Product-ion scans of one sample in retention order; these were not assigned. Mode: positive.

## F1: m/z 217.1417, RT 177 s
VS (above 50% of base peak): 122.9748; 131.9731; 177.0000; 193.0267; 197.2013; 200.0983; 215.0488
S (20-50%): 139.9089
M (5-20%): 144.0461

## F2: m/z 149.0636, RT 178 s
VS (above 50% of base peak): 112.1051; 133.0137
S (20-50%): 111.9830; 112.9558; 115.0271; 116.9321; 124.0119; 129.9991; 130.0895; 131.0422; 132.9281; 134.9615; 135.1026; 140.0008; 141.1308; 142.1188; 146.9768; 147.0902

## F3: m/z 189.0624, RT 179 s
VS (above 50% of base peak): 149.0433
S (20-50%): 100.9848; 108.9421; 114.0877; 115.9464; 128.9796; 133.0153; 146.9886; 147.9745; 148.0181; 149.9635; 150.0441; 151.0187; 151.0449; 167.0530; 169.0307; 173.1192; 178.9747

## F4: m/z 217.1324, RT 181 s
VS (above 50% of base peak): 113.9665; 117.0589; 140.9084; 177.0023; 190.0468

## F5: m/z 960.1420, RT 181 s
VS (above 50% of base peak): 133.9819; 269.0352; 326.9748; 466.1018; 503.0987; 564.8456; 651.8469; 759.3095; 765.3251; 813.7313; 842.9593; 884.4336; 903.5664; 904.9905; 933.1418
S (20-50%): 746.8763; 805.8665; 865.9446

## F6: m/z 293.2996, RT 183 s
VS (above 50% of base peak): 160.1306; 273.2165
S (20-50%): 111.1149; 112.0755; 142.1230; 266.0216; 291.2172
M (5-20%): 103.0671; 110.9702; 154.9235; 161.0526; 161.1265; 235.0764; 251.9780; 278.3474

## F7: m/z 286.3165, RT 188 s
VS (above 50% of base peak): 111.0793; 151.0059; 158.1275; 215.0574; 218.8969; 241.0419; 248.0141; 284.2813
S (20-50%): 267.1263

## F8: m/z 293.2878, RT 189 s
VS (above 50% of base peak): 160.1308
S (20-50%): 133.9716; 158.1179; 158.9619; 161.1342; 178.9324; 179.0735; 236.9382; 246.9500; 247.0876; 252.9647; 255.2166; 273.2121; 280.2332; 288.9672; 291.2310; 291.2786
M (5-20%): 235.0491

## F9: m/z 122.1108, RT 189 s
VS (above 50% of base peak): 106.0622; 120.0793

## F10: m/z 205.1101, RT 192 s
VS (above 50% of base peak): 122.0210; 141.9378; 145.9218; 163.0670; 186.1093; 186.9572; 188.0170; 203.0643
S (20-50%): 189.9838

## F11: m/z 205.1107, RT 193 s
VS (above 50% of base peak): 90.8946; 131.0740; 142.9591; 142.9901; 170.0310; 175.0280

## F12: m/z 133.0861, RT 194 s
VS (above 50% of base peak): 112.0187; 113.9604; 117.0117; 131.0581

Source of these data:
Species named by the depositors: Homo sapiens
Mass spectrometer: maXis
Title: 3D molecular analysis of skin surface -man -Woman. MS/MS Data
